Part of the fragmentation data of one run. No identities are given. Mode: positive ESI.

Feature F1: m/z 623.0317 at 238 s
125.9685|4.0
189.0693|8.1
269.9241|5.0
287.9359|4.2
289.9328|6.6
290.9159|5.1
291.9280|4.4
329.9488|4.2
331.9439|13.8
333.9407|4.2
351.9520|10.6
353.9470|5.4
373.9585|4.9
393.9639|26.1
395.9597|4.5
413.9710|15.7
415.9659|14.3
455.9828|20.8
457.9806|6.3
475.9901|24.0
477.9852|39.5
540.0041|100.0
541.0060|9.1
558.0156|31.5
623.0319|85.2

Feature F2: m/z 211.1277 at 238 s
70.0363|81.0
72.0177|5.4
86.0692|30.7
92.9935|9.0
98.0338|54.8
112.9691|6.1
114.0668|40.1
130.9805|5.8
134.0396|6.0
135.0663|6.0
137.0499|5.9
138.1067|62.7
140.1235|10.5
153.0450|18.2
154.0531|100.0
155.0579|9.0
155.1335|7.4
166.1045|7.2
183.1294|38.7
185.0553|5.3
209.1128|5.2
211.1278|56.2

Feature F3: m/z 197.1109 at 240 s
70.0363|37.0
72.0512|15.1
72.9070|5.3
98.0342|64.1
98.9493|41.5
99.0636|4.9
100.0498|4.9
112.0004|5.2
124.0879|40.7
124.9971|11.7
132.9355|12.2
134.9762|9.7
141.1165|8.0
150.9509|14.2
152.0849|6.1
153.0448|16.0
154.0528|100.0
169.1137|32.1
180.0839|13.6
197.1096|47.5

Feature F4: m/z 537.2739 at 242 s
70.0359|26.0
84.0526|18.6
110.0502|7.5
115.0630|8.2
116.0481|10.1
120.0573|29.9
121.0580|7.1
129.0799|44.9
136.0545|23.3
155.0637|8.4
166.0659|10.4
169.1146|40.1
171.0565|7.5
181.0751|10.2
181.1135|7.9
195.0933|10.1
197.1114|17.2
215.1041|12.2
217.1153|14.6
226.1402|20.3
227.1421|9.0
229.1416|8.9
240.1189|12.7
241.1109|9.5
244.1136|7.0
245.1154|12.7
263.1270|100.0
264.1292|15.5
326.1602|24.0
327.1640|7.1
337.1721|7.4
371.1670|8.7
389.1779|22.9
512.2570|7.3
534.3304|8.7
535.3140|18.3

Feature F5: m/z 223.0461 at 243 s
73.0181|7.8
98.9491|5.2
130.9806|7.0
151.0029|6.5
169.0155|12.1
190.9835|69.8
191.9862|6.7
192.9854|6.3
196.9559|7.1
207.0148|68.1
208.0157|10.2
208.9951|100.0
209.9956|13.4
210.9937|9.4
214.9735|6.8

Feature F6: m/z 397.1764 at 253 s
70.0357|2.0
86.0706|2.8
110.0494|2.0
120.0576|5.4
129.0809|4.6
130.9787|10.6
136.0549|4.4
148.9931|2.2
156.0586|2.2
191.0052|2.5
235.0976|2.0
241.1073|2.1
307.0748|2.5
311.1388|4.6
353.1391|2.0
395.2011|2.3
397.1749|100.0

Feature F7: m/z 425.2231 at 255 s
70.0350|8.2
84.0531|7.3
98.9491|17.3
100.9659|5.2
112.9670|20.1
116.9622|5.5
118.9779|5.0
129.0805|7.5
130.9788|100.0
131.9808|5.7
148.9910|66.4
149.9967|6.2
167.0022|33.2
204.9563|5.4
243.9273|4.7
245.9209|6.1
269.9283|6.3
289.9301|5.9
290.9168|5.1
297.9777|5.9
311.9443|4.7
331.9474|14.0
333.1346|7.2
333.9406|5.8
351.1411|8.7
351.9578|5.7
353.9422|5.4
393.9606|13.1
395.9633|7.1
413.9664|12.7
415.9686|10.7
423.1992|4.6
423.2239|5.4
425.2238|44.0

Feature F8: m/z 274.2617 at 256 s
88.0500|6.5
102.0658|13.2
106.0616|9.3
130.9794|12.2
148.9935|10.6
160.0691|4.4
191.0659|5.7
218.0969|4.7
230.2337|12.7
235.1522|5.8
256.2488|17.6
257.2547|4.9
274.2611|100.0

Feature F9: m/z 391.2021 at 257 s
70.0350|4.7
86.0688|5.8
120.0563|7.3
130.9801|4.4
145.0790|3.5
148.9915|9.8
197.1152|4.3
223.0310|3.9
233.0569|2.9
247.0716|4.4
373.1756|3.6
389.2090|13.2
391.2015|100.0

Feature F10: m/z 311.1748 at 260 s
110.0464|4.7
111.0184|12.7
125.0373|9.8
130.9785|5.9
137.0750|5.5
153.0334|25.9
181.1023|4.1
191.0880|17.8
209.1009|100.0
210.1050|12.4
237.0962|15.1

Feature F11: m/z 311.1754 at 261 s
105.0456|4.2
111.0193|8.3
125.0359|8.7
153.0340|17.6
181.0293|6.6
181.1050|7.2
191.0891|16.0
209.1005|100.0
210.1039|8.4
237.0956|8.6

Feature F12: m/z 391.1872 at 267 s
84.0533|9.3
130.9795|10.3
148.9893|6.8
154.9956|11.2
163.0913|4.5
170.9959|5.0
176.0501|4.0
195.0342|4.6
195.0639|9.1
205.0101|4.9
211.0633|23.6
227.0558|6.4
228.0633|3.6
303.0912|4.6
307.1764|3.6
318.1233|5.9
319.1219|3.8
335.1231|18.5
359.1581|56.6
360.1635|12.5
361.1688|6.1
374.1818|89.3
375.1871|21.2
376.1845|9.5
389.2118|5.8
391.1881|100.0

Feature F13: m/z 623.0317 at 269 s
125.9682|4.7
269.9239|4.6
287.9358|5.4
289.9312|8.5
290.9179|5.0
291.9268|4.4
311.9374|4.9
329.9497|4.6
331.9444|12.8
333.9388|4.4
351.9517|8.7
353.9461|4.9
373.9553|5.3
393.9637|24.4
395.9586|4.1
413.9706|16.4
415.9660|14.2
455.9825|21.7
457.9783|6.6
475.9893|23.1
477.9851|38.4
540.0034|100.0
541.0060|10.6
558.0151|32.4
623.0309|82.1

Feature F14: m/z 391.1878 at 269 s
115.0620|7.3
126.9982|8.7
130.9793|7.6
148.9907|10.7
154.9996|6.6
167.0051|7.1
195.0274|7.8
211.0627|29.1
212.0605|7.2
227.0565|9.5
318.1172|10.8
331.1167|5.2
335.1228|26.3
359.1594|34.2
360.1575|10.3
374.1833|86.3
375.1849|25.7
391.1903|100.0

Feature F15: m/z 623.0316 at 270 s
125.9683|4.7
269.9250|5.2
287.9363|5.2
289.9315|7.9
290.9160|4.8
291.9272|4.8
329.9488|5.3
331.9442|13.8
333.9403|4.3
351.9519|11.4
352.9364|4.2
353.9472|4.9
373.9560|5.5
393.9634|26.7
395.9587|5.3
413.9711|16.4
415.9658|15.2
455.9834|20.0
457.9766|6.6
475.9887|24.8
477.9856|39.2
540.0034|100.0
541.0068|9.7
558.0151|33.5
623.0310|82.8

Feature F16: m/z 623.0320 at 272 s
125.9683|4.5
269.9245|5.3
287.9357|4.1
289.9305|8.2
290.9160|4.7
291.9283|4.3
311.9365|4.5
329.9489|4.6
331.9445|15.3
333.9401|4.4
351.9521|9.1
353.9461|5.2
373.9547|4.4
393.9638|26.4
413.9707|17.1
415.9657|13.4
455.9823|22.5
457.9787|6.4
475.9900|23.2
477.9850|39.6
478.9807|4.1
540.0037|100.0
541.0056|9.9
558.0148|33.3
623.0312|82.8

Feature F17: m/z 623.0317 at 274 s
125.9678|4.1
269.9250|5.3
287.9355|4.8
289.9318|8.7
290.9165|5.3
291.9279|5.5
311.9377|4.7
329.9482|4.4
331.9443|15.1
333.9397|4.6
351.9514|10.2
352.9351|4.1
353.9468|5.6
373.9567|5.2
393.9637|27.0
395.9598|4.7
413.9712|15.8
415.9663|15.8
455.9831|21.9
457.9790|7.8
475.9898|25.5
477.9850|39.9
540.0036|100.0
541.0049|9.8
558.0151|34.1
623.0310|73.3

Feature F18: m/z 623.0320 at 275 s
269.9238|4.1
287.9354|4.4
289.9319|7.4
291.9277|4.3
329.9486|4.4
331.9447|11.4
351.9512|8.4
353.9465|5.1
373.9561|4.8
393.9633|24.1
413.9707|13.6
415.9665|13.7
455.9829|18.5
457.9786|6.2
475.9898|22.2
477.9854|37.5
540.0038|100.0
541.0067|10.4
558.0148|34.3
623.0316|83.8

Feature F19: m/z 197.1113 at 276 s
70.0359|43.0
72.0515|23.0
95.0225|37.0
98.0336|40.3
98.9496|18.4
100.0526|11.3
111.9998|5.4
116.9640|6.5
121.0035|31.2
124.0890|46.2
124.9967|6.8
132.9345|6.1
137.0485|5.9
141.1170|12.1
149.0412|5.3
150.9470|5.5
153.0426|9.6
154.0520|100.0
155.0601|9.3
169.1139|24.2
195.0969|8.9
197.1130|21.4

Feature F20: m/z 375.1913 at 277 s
154.9953|5.0
179.0344|10.8
195.0659|5.6
211.0618|20.0
302.1225|7.8
319.1256|10.9
343.1639|74.7
344.1673|20.6
345.1642|4.6
358.1876|100.0
359.1912|26.9
360.1877|6.4
375.1909|90.2

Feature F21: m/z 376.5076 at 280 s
70.0334|9.0
82.9492|7.2
112.9690|10.6
120.0551|10.3
129.0790|20.6
130.9784|63.4
148.9916|55.3
183.1329|7.5
197.1102|8.4
211.0636|36.2
212.0667|6.9
223.0322|23.6
247.0684|7.6
318.2303|18.8
319.1242|21.8
319.2292|10.7
343.1620|65.9
344.1635|13.5
358.1869|100.0
359.1939|43.1
360.1897|11.4

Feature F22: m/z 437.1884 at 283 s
70.0352|8.5
86.0689|8.9
110.0460|8.0
119.0248|5.6
120.0572|10.0
129.0777|11.6
130.9788|10.9
148.9896|10.4
167.0014|7.2
183.1319|6.2
197.0858|6.3
223.0338|6.7
226.1082|5.9
229.1379|5.5
230.1407|6.5
247.1074|5.4
263.1254|10.7
303.1140|14.2
435.2686|6.8
437.1874|100.0

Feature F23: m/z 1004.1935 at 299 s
167.0632|8.2
212.0809|7.0
213.0741|6.1
247.0874|17.0
300.1319|5.5
327.1237|11.2
344.1482|100.0
345.1546|13.2
388.1558|5.3
509.1618|7.2
1004.1907|7.3

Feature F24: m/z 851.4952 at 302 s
130.9778|4.9
169.1148|15.8
231.1544|5.3
243.2172|5.3
263.1218|4.4
299.2474|100.0
300.2491|25.1
324.2112|4.4
338.1236|4.4
409.1949|7.4
435.2418|6.2
437.1957|13.2
441.2965|9.4
550.2869|9.2
551.2886|5.6
607.3040|5.9
644.0074|11.3
645.0172|4.5
848.4030|5.3

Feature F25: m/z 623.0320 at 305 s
125.9684|4.8
269.9251|5.7
287.9364|5.0
289.9314|7.9
290.9162|5.2
291.9276|4.9
311.9390|4.4
329.9481|4.9
331.9439|14.0
333.9402|4.4
351.9517|10.1
353.9472|4.8
373.9562|4.5
393.9641|25.2
395.9601|4.3
413.9710|16.5
415.9665|15.4
455.9823|20.1
457.9784|7.1
475.9895|24.9
477.9858|42.8
540.0045|100.0
541.0065|9.3
558.0143|33.7
623.0316|79.7

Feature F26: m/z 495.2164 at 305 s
105.0077|60.1
106.0137|13.3
130.9777|9.5
143.0588|6.9
148.9907|9.1
205.0226|4.8
211.0602|10.5
221.0766|4.6
439.1499|18.0
440.1568|8.6
478.2127|10.8
479.2191|5.4
495.2181|100.0

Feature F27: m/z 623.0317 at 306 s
269.9249|5.1
287.9359|4.7
289.9315|7.3
290.9153|4.8
291.9284|4.4
329.9483|4.5
331.9442|14.9
333.9411|4.2
351.9511|9.4
353.9461|4.9
373.9578|4.5
393.9631|26.0
395.9603|4.2
413.9703|16.9
415.9659|14.4
455.9826|20.3
457.9781|6.1
475.9894|23.6
477.9860|36.9
540.0037|100.0
541.0063|8.5
558.0141|34.7
623.0309|78.0

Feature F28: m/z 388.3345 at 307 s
130.9783|5.3
148.9940|5.0
176.9890|5.0
255.2184|29.5
256.2246|4.7
269.2347|100.0
270.2392|23.9

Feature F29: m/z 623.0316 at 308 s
125.9687|5.0
269.9241|6.7
287.9365|6.1
289.9321|7.3
290.9156|5.3
291.9276|5.3
311.9376|4.3
331.9446|15.1
333.9396|4.1
351.9518|10.8
353.9468|5.5
373.9579|5.5
393.9635|26.5
395.9608|5.0
413.9716|17.1
415.9667|15.0
455.9827|22.0
457.9780|7.3
475.9892|27.8
477.9856|40.4
478.9813|4.1
540.0037|100.0
541.0048|9.7
558.0161|34.8
623.0321|79.0

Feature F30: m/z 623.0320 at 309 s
125.9684|4.5
269.9246|4.6
287.9357|4.6
289.9318|9.0
290.9164|4.5
291.9277|4.5
311.9372|4.2
329.9498|5.5
331.9446|13.7
333.9389|4.4
351.9510|9.1
353.9469|6.0
373.9565|5.1
393.9639|26.7
395.9608|5.3
413.9710|17.7
415.9663|14.6
455.9826|20.8
457.9775|6.9
475.9899|25.2
477.9861|40.6
478.9817|4.6
540.0039|100.0
541.0066|8.9
558.0150|34.2
623.0311|77.5

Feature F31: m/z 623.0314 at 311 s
269.9242|5.3
287.9362|4.3
289.9322|8.0
291.9286|5.0
311.9360|4.2
329.9479|5.4
331.9445|13.3
351.9511|9.8
353.9471|4.7
373.9566|4.7
393.9636|27.1
395.9590|5.1
413.9709|15.8
415.9669|14.0
455.9825|20.5
457.9788|5.8
475.9891|23.8
477.9854|38.4
540.0039|100.0
541.0045|9.2
558.0150|31.9
623.0316|74.9

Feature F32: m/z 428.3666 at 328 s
309.2687|100.0
310.2723|19.9
311.2775|5.1
428.3704|10.1

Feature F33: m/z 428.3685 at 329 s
309.2682|100.0
310.2697|23.3
428.3664|7.2

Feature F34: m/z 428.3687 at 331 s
309.2682|100.0
310.2739|21.1
311.2837|4.5
428.3644|11.7

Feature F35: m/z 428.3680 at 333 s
99.0165|5.7
227.1851|4.3
309.2682|100.0
310.2733|20.8
311.2810|8.5
428.3668|8.4

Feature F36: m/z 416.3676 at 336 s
283.2516|44.5
284.2556|7.3
297.2680|100.0
298.2712|19.9
299.2742|6.5
416.3696|6.3

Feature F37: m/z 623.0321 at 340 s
125.9681|4.0
269.9243|4.7
287.9355|4.2
289.9323|7.4
290.9155|5.4
331.9450|11.4
351.9518|8.7
353.9477|4.6
393.9642|22.4
413.9706|14.8
415.9678|13.5
455.9826|19.7
457.9811|5.1
475.9889|21.6
477.9857|37.9
540.0044|100.0
541.0057|10.4
558.0146|30.5
623.0314|83.2

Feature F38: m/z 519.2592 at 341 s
132.0794|3.3
251.0339|4.1
307.1016|8.2
363.1624|7.7
364.1721|1.7
419.2254|3.4
438.3459|13.3
439.3480|1.8
517.3649|1.7
519.2593|100.0

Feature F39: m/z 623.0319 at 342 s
125.9686|4.8
269.9236|5.2
287.9363|4.2
289.9311|7.4
291.9267|4.2
329.9498|4.2
331.9439|12.8
349.9562|4.4
351.9506|9.0
353.9473|5.3
373.9575|5.0
393.9641|23.0
395.9601|4.2
413.9706|18.1
415.9654|13.2
455.9822|22.3
457.9777|6.7
475.9891|26.5
477.9847|41.4
540.0032|100.0
541.0049|9.4
558.0144|33.8
623.0311|81.7

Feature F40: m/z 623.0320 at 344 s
125.9685|4.6
247.9191|4.7
269.9240|4.5
287.9370|4.8
289.9322|8.5
290.9153|5.0
291.9262|4.4
311.9380|4.4
329.9491|4.9
331.9447|15.2
333.9413|5.0
351.9512|10.3
352.9376|4.4
353.9471|5.1
373.9586|4.3
393.9642|26.4
395.9607|4.9
413.9717|18.0
415.9663|15.6
455.9831|21.4
457.9785|6.8
475.9903|25.4
477.9851|39.1
540.0043|100.0
541.0066|10.2
558.0154|35.0
623.0320|84.1

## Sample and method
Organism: Staphylococcus sp.
Instrument: impact HD
Material: culture extract of skin isolate
Setting: human skin isolate
Medium: TSB
Extract: SPE HLB, 100% MeOH elution
Data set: Human Skin Microbiome Isolates
